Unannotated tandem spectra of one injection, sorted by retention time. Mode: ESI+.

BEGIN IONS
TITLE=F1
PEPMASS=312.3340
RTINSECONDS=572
135.045 64
158.960 98
169.205 100
242.291 69
266.727 64
279.691 89
287.912 67
310.313 65
END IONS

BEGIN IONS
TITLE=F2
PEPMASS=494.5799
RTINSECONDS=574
158.966 50
173.069 24
220.932 25
226.949 100
242.281 48
243.122 24
268.195 24
270.315 72
271.323 24
272.331 25
280.970 27
288.921 63
294.938 24
312.090 25
319.798 27
327.388 25
354.770 25
356.910 28
361.845 24
362.927 45
390.699 32
412.207 25
424.907 30
428.883 32
432.311 28
436.089 36
463.275 28
471.794 25
477.680 25
482.766 30
489.938 32
490.445 27
491.772 26
492.302 30
492.550 87
492.775 26
END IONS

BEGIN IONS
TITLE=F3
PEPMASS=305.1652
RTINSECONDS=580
149.030 39
162.904 38
177.037 32
203.108 27
216.898 35
238.903 23
267.073 30
269.224 39
285.185 27
293.898 42
297.056 32
303.106 100
303.136 40
303.183 27
END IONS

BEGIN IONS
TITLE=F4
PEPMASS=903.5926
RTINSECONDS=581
226.784 14
226.949 59
267.962 17
319.312 16
362.924 15
447.212 18
466.534 18
473.246 17
494.554 17
498.899 15
501.380 14
515.241 28
516.248 28
520.246 14
547.264 15
548.282 15
550.899 15
575.261 100
576.266 48
593.264 16
619.647 15
633.346 17
660.273 18
660.309 14
660.749 17
661.299 83
662.298 73
663.305 15
702.866 17
760.814 15
770.847 16
839.484 15
871.538 14
873.735 14
901.473 19
901.589 26
END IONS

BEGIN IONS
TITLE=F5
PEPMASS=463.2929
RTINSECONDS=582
158.965 58
166.087 53
171.065 42
171.131 39
186.046 52
214.247 30
226.950 79
242.288 100
255.912 59
276.152 49
352.799 51
393.207 92
398.803 49
429.747 50
432.255 43
433.763 58
447.288 42
448.240 46
461.282 46
461.326 40
END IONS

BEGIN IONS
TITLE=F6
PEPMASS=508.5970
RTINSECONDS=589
135.954 62
136.110 75
155.072 72
166.115 67
184.883 67
187.115 84
188.069 72
210.114 90
232.132 74
270.312 69
271.321 59
284.318 69
306.890 75
307.893 62
375.191 72
375.319 79
380.034 69
397.004 62
435.152 61
445.232 93
449.792 61
453.775 59
466.538 100
469.353 75
505.166 66
505.363 66
505.510 56
506.289 95
506.551 61
507.087 66
END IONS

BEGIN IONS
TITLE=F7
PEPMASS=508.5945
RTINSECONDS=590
104.963 41
200.107 73
210.111 60
211.116 45
226.943 42
265.966 45
271.155 91
282.308 44
306.891 52
323.337 50
326.796 45
373.206 45
381.137 55
381.196 55
382.327 55
383.164 41
422.217 45
445.161 40
449.805 44
456.843 47
462.082 40
499.199 49
500.872 58
506.295 45
506.329 40
506.558 100
END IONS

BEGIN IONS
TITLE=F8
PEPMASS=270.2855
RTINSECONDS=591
165.971 100
181.053 96
215.970 81
223.850 83
END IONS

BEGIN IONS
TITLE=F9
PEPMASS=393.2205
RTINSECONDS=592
111.865 67
131.878 68
136.835 100
149.019 97
158.967 60
167.034 59
189.080 63
219.184 62
222.927 67
226.950 73
252.874 56
275.121 68
295.158 71
295.237 81
304.185 75
308.864 60
346.772 57
353.356 59
373.132 65
382.385 81
390.263 59
391.141 60
391.202 54
391.262 89
391.408 60
END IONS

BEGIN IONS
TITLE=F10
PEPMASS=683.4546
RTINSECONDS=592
117.088 77
119.082 71
221.981 56
226.947 50
288.917 81
306.895 77
314.889 60
327.216 63
347.002 63
353.285 66
362.926 66
413.304 68
466.523 48
479.078 65
480.849 84
480.975 65
481.193 100
482.220 66
497.354 56
517.275 65
517.877 73
545.163 45
549.143 79
566.199 58
566.876 58
579.839 63
598.340 77
613.336 45
615.372 79
669.257 56
680.373 58
680.440 58
680.487 66
680.528 60
681.443 71
681.529 50
END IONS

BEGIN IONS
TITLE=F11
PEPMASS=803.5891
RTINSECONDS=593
158.966 22
216.192 22
226.874 18
226.947 78
227.960 27
239.236 41
262.926 25
270.987 25
272.769 21
275.035 24
283.969 19
362.925 33
390.842 22
401.949 21
429.264 18
497.309 100
498.311 51
504.424 21
520.231 22
522.596 31
525.374 26
529.781 20
531.211 20
537.925 19
547.315 98
550.913 19
566.906 25
608.849 20
621.535 22
626.104 19
629.500 19
646.825 19
670.711 20
733.435 24
799.654 21
801.499 31
END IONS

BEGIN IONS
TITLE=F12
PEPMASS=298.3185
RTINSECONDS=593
156.142 90
184.202 87
184.892 62
207.052 75
257.258 63
258.277 100
296.152 82
END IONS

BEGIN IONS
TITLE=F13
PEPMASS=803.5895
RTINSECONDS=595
127.041 18
131.089 18
173.056 23
174.029 21
181.069 22
226.950 47
233.001 27
239.234 49
265.973 18
307.256 23
310.930 18
311.288 22
314.273 19
328.274 19
356.921 19
362.931 21
441.245 21
453.037 19
469.916 18
497.313 100
498.316 31
499.305 18
537.931 20
540.903 20
547.330 74
549.333 19
568.857 21
571.295 19
587.087 24
623.499 20
666.868 18
733.459 19
739.538 18
770.846 21
790.924 24
801.484 21
END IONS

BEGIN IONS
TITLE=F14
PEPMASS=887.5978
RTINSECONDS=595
226.951 64
265.955 60
286.966 73
313.264 67
333.956 73
378.811 66
385.155 75
388.839 64
389.263 69
391.206 66
449.709 67
460.237 69
463.291 60
466.528 79
467.533 64
469.963 76
474.232 57
494.555 61
515.241 55
522.605 82
531.217 60
533.049 70
546.268 81
581.257 69
583.245 54
593.283 100
608.272 63
708.810 60
754.714 60
799.573 58
805.555 67
816.541 60
820.537 63
884.596 66
884.643 78
885.579 75
END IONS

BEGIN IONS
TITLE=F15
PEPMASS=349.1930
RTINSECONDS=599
107.085 54
122.090 48
133.083 53
142.939 42
151.094 33
160.139 60
218.173 45
220.933 49
261.145 45
279.129 37
292.965 51
324.089 42
347.135 100
347.194 59
347.252 66
347.281 44
END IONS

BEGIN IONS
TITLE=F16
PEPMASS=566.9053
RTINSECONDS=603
73.043 15
109.104 13
137.131 14
150.042 13
158.961 36
163.144 14
226.947 76
227.947 14
246.109 22
280.255 13
294.936 16
295.942 14
316.260 16
326.166 14
326.263 34
327.265 22
336.768 16
341.275 15
344.277 19
362.925 100
363.933 14
364.928 16
376.407 14
378.313 16
400.796 14
403.190 13
430.910 85
434.852 13
463.404 14
481.735 16
505.396 24
521.052 16
563.474 15
564.474 59
564.618 16
565.357 28
END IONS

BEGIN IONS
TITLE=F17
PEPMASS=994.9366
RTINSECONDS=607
158.962 3
207.139 4
226.950 6
239.960 3
243.942 3
243.969 3
303.246 4
320.853 3
359.131 3
401.228 3
430.907 3
436.790 3
466.528 3
518.375 3
519.379 5
520.577 4
521.617 3
522.527 4
522.595 100
522.727 5
523.598 56
524.604 14
542.723 3
561.226 3
595.793 3
619.246 3
759.306 3
797.979 3
830.577 3
859.837 3
861.045 3
869.963 3
891.427 3
893.763 4
909.841 3
929.614 3
END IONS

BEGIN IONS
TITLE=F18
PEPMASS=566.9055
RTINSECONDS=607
94.064 13
109.100 13
137.129 14
158.962 27
173.074 14
190.100 14
190.885 13
226.951 66
227.033 13
227.952 22
236.930 18
239.182 25
269.192 14
278.200 13
294.937 32
298.262 13
307.140 16
325.229 13
326.269 36
344.265 14
359.157 13
362.924 76
424.897 15
430.913 55
434.501 16
446.426 14
483.827 13
495.291 16
497.313 22
497.826 13
505.406 21
531.345 13
563.399 18
564.481 100
564.536 17
565.332 19
END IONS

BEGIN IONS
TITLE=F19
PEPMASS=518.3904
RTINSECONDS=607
158.957 10
243.121 12
249.068 19
250.067 14
266.934 11
270.315 31
277.931 11
303.110 14
305.132 27
317.899 11
341.210 10
361.188 100
362.189 16
364.765 10
382.316 10
393.207 11
417.253 29
418.253 11
420.841 11
437.235 11
441.288 11
451.385 10
471.258 10
473.078 10
473.319 95
474.316 37
475.318 23
476.326 10
486.400 13
503.305 14
514.271 11
515.232 11
515.300 14
515.350 11
515.404 10
516.200 12
END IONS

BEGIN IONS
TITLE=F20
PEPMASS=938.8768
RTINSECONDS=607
129.988 9
158.964 8
226.948 24
265.969 8
269.169 9
395.919 8
401.922 7
420.883 13
425.266 10
456.844 8
463.894 8
465.731 9
466.532 100
467.534 52
468.534 10
469.932 9
497.306 8
498.899 8
510.572 7
510.878 8
522.601 9
523.586 8
565.235 12
592.831 10
629.446 9
642.243 7
712.884 8
738.814 8
786.869 9
803.561 14
804.562 17
805.627 9
807.540 9
837.820 9
839.486 8
868.537 8
END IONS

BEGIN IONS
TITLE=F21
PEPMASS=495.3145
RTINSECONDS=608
158.965 15
226.950 100
242.288 7
249.745 7
270.315 10
271.158 7
273.099 7
288.925 14
289.788 9
292.948 7
294.937 13
309.706 7
313.849 7
315.173 7
318.780 7
327.931 7
345.252 7
353.193 7
359.663 8
361.186 7
362.926 25
409.149 7
410.486 8
416.326 7
430.914 9
450.841 7
452.483 11
463.269 12
471.487 7
471.789 10
485.545 7
486.774 9
492.294 14
492.548 29
492.810 8
493.555 16
END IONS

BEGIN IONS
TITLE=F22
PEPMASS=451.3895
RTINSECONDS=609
130.121 29
158.968 32
171.004 24
185.892 26
201.213 36
228.202 23
229.234 25
245.088 25
256.257 31
314.848 25
314.975 23
315.124 26
317.910 19
319.801 23
326.790 26
332.982 25
351.195 25
371.153 28
390.297 24
393.224 31
396.729 23
410.237 23
413.266 100
414.189 27
414.270 25
419.247 33
420.250 25
433.337 28
448.779 31
449.199 47
449.272 28
END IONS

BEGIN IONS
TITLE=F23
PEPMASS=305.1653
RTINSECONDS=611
118.920 79
122.035 60
197.970 67
217.861 68
262.901 67
300.052 84
303.103 51
303.137 100
END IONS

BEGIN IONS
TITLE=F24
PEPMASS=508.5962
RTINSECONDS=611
155.065 68
171.087 62
226.946 60
254.298 65
256.294 96
270.303 57
287.150 88
302.190 57
306.897 100
308.890 65
319.128 59
358.226 59
374.886 63
399.897 71
422.234 51
437.232 50
438.260 62
441.265 63
490.526 56
491.285 53
491.497 57
493.533 54
505.834 78
506.313 71
506.403 60
END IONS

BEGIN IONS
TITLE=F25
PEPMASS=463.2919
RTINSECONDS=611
123.885 14
158.959 17
189.015 14
200.955 21
213.163 13
217.104 15
225.067 14
226.952 67
242.281 29
247.223 13
252.878 19
365.161 13
393.213 13
415.185 16
428.239 14
428.729 14
460.215 15
460.286 27
460.813 17
460.907 13
461.155 16
461.241 16
463.285 100
END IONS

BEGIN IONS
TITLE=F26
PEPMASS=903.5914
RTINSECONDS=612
226.948 27
261.225 6
294.943 10
348.213 6
425.890 6
448.228 5
459.214 10
460.219 10
473.234 28
487.252 7
488.244 6
515.244 39
516.246 19
517.252 8
520.243 12
531.243 6
543.228 9
547.274 13
548.276 9
575.265 85
576.264 47
577.270 17
593.272 7
601.285 8
602.273 7
660.291 8
661.300 100
662.305 50
663.311 28
664.299 6
702.857 6
825.532 6
840.854 6
871.536 13
872.539 17
901.549 5
END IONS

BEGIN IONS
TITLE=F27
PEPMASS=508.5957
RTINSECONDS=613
133.083 53
174.912 55
246.104 42
261.950 42
270.318 55
271.151 70
279.194 46
284.282 42
305.082 51
306.903 49
308.896 55
332.172 45
335.653 53
363.318 69
369.846 63
371.164 45
375.178 54
436.957 42
437.241 100
438.231 52
450.515 45
453.812 47
469.329 48
490.531 48
492.548 83
494.267 60
498.911 59
505.324 75
505.812 42
END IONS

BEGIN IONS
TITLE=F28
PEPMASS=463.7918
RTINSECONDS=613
87.085 65
137.127 68
158.970 64
163.005 56
210.117 68
226.951 100
248.125 73
270.310 92
298.826 58
326.879 68
340.175 68
352.804 55
353.799 55
385.229 56
393.219 56
394.218 82
413.042 65
419.707 62
431.288 67
452.278 95
455.306 70
458.343 70
461.224 79
462.271 82
463.785 53
END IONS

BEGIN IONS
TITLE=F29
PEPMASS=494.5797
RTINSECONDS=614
90.976 43
158.958 50
173.048 43
185.884 44
226.951 75
227.094 47
241.740 33
242.288 34
251.810 41
268.286 33
268.315 42
270.313 69
289.132 35
294.948 40
306.141 39
308.338 34
314.870 44
326.161 39
326.934 53
362.926 69
395.232 38
396.229 49
397.165 47
427.264 40
437.224 43
447.252 35
453.480 39
453.788 41
463.801 49
467.758 38
475.807 39
484.337 35
491.276 39
492.300 35
492.460 42
492.543 100
END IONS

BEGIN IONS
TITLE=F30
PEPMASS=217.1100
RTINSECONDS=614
73.063 44
215.059 47
215.126 100
END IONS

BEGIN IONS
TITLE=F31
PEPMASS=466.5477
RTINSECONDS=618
140.143 25
142.051 20
179.032 20
192.990 24
214.252 20
226.946 44
227.957 22
260.872 23
265.958 75
270.314 21
270.851 20
283.307 20
310.902 22
318.205 25
320.741 20
350.800 23
350.859 20
376.197 26
377.286 21
413.804 22
419.243 20
423.037 22
423.934 22
427.288 40
428.277 21
458.339 20
459.286 21
463.282 100
463.778 70
464.276 42
464.305 65
464.380 20
464.801 26
465.016 22
END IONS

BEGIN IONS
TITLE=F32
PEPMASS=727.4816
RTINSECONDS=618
76.082 46
133.081 64
146.999 54
216.920 47
226.949 31
238.151 67
252.878 87
279.081 55
298.916 51
311.302 58
315.205 51
320.860 67
362.955 51
422.215 49
453.897 50
459.887 58
487.358 41
494.556 58
524.831 82
528.903 46
571.005 47
573.290 46
573.805 59
592.807 79
607.914 56
641.352 50
643.724 54
658.371 37
661.805 100
665.333 54
665.990 63
686.193 51
725.571 40
END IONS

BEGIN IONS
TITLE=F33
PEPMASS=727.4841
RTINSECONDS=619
138.918 47
158.965 58
182.892 65
184.883 51
216.919 41
220.939 44
226.946 70
229.134 52
242.929 55
252.880 47
254.162 43
265.963 46
277.202 58
285.138 45
336.321 43
362.932 46
388.851 44
409.757 43
420.266 47
424.889 52
430.932 57
455.327 53
456.830 65
471.271 46
517.431 41
524.829 100
561.325 57
589.844 47
620.937 45
654.427 53
657.365 97
659.396 60
706.956 45
724.437 42
724.592 43
724.753 49
END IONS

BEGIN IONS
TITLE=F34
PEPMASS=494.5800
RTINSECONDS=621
158.961 40
207.879 26
226.952 100
242.281 17
255.286 23
270.318 22
276.941 30
289.853 27
318.670 23
362.931 24
368.107 24
395.979 18
407.206 22
410.144 20
425.213 20
427.274 20
437.228 25
452.478 18
453.784 18
457.760 25
460.297 23
461.031 20
463.277 25
471.816 17
476.066 17
485.339 19
490.927 14
491.202 19
491.490 15
492.285 30
492.544 45
END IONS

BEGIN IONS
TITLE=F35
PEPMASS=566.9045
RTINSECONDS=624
137.132 15
158.962 37
161.045 13
171.048 12
184.887 18
205.190 13
221.229 17
226.951 100
254.146 15
268.302 14
269.199 15
277.199 14
294.937 30
308.111 12
341.336 16
356.008 16
362.928 46
363.162 16
364.918 14
380.277 12
408.224 12
430.914 22
433.014 14
439.190 12
442.102 12
494.874 12
503.202 13
520.580 13
536.308 14
563.407 13
563.851 18
564.481 36
564.612 31
565.312 21
565.361 22
565.392 15
END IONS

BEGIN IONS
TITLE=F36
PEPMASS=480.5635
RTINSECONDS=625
215.056 68
226.947 100
244.290 54
251.191 45
254.283 48
256.299 51
290.284 50
297.328 50
308.880 50
309.129 55
313.846 52
314.767 58
347.026 49
370.153 54
383.185 63
411.282 49
413.265 68
414.258 73
434.764 51
441.128 44
442.144 62
442.302 46
445.280 60
446.306 73
457.139 51
468.283 73
474.327 63
477.232 49
477.306 60
478.493 54
END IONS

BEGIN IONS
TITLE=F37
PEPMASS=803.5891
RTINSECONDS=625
125.142 12
132.100 15
158.964 31
226.951 100
228.954 12
233.110 12
333.949 13
335.256 15
336.266 13
341.313 30
342.315 13
344.199 14
361.202 13
362.921 37
385.226 17
416.196 12
430.911 20
434.888 14
441.308 13
497.228 12
498.904 38
519.294 47
523.611 13
525.343 23
526.349 22
532.847 12
533.859 12
566.902 17
665.123 16
739.531 14
740.555 12
743.644 13
770.858 15
800.164 13
800.490 18
801.504 25
END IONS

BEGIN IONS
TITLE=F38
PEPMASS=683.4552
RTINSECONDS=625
158.962 99
199.090 59
226.952 100
320.866 45
359.958 54
362.921 43
389.857 51
396.863 46
418.791 45
430.194 45
481.878 51
502.867 50
511.874 45
548.997 51
575.380 53
597.326 55
613.354 36
614.369 58
647.415 55
648.880 62
650.422 62
671.730 45
END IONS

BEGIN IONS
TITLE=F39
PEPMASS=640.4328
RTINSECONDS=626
128.035 51
133.086 53
136.115 44
158.965 52
159.971 51
177.109 48
201.091 64
226.947 51
244.913 44
254.286 48
255.229 43
265.973 39
283.280 46
305.163 53
347.167 39
348.169 46
358.265 51
436.958 40
449.781 51
487.869 43
498.894 47
502.238 70
515.266 46
517.323 51
559.286 47
569.306 100
570.299 39
573.286 44
581.435 49
602.113 42
621.687 56
636.463 42
638.417 47
END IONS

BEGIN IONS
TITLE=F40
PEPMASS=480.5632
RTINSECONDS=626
123.121 44
169.049 46
176.069 44
221.131 47
254.286 67
256.296 52
262.878 46
265.962 54
266.969 47
282.315 74
342.100 54
363.166 44
365.795 49
389.191 46
407.121 44
411.038 46
413.252 74
414.264 45
427.719 69
431.812 52
431.899 58
439.310 49
447.297 55
477.231 73
477.273 100
477.786 68
478.232 49
478.309 45
478.515 84
478.905 47
END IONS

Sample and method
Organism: Cyanobacteria
Acquired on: maXis
Preparation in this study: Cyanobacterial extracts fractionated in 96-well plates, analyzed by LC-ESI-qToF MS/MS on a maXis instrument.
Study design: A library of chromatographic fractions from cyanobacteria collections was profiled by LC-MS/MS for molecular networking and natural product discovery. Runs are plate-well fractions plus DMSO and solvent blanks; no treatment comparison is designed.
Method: LC-ESI-qToF MS/MS, maXis
Title: Cyanobacteria
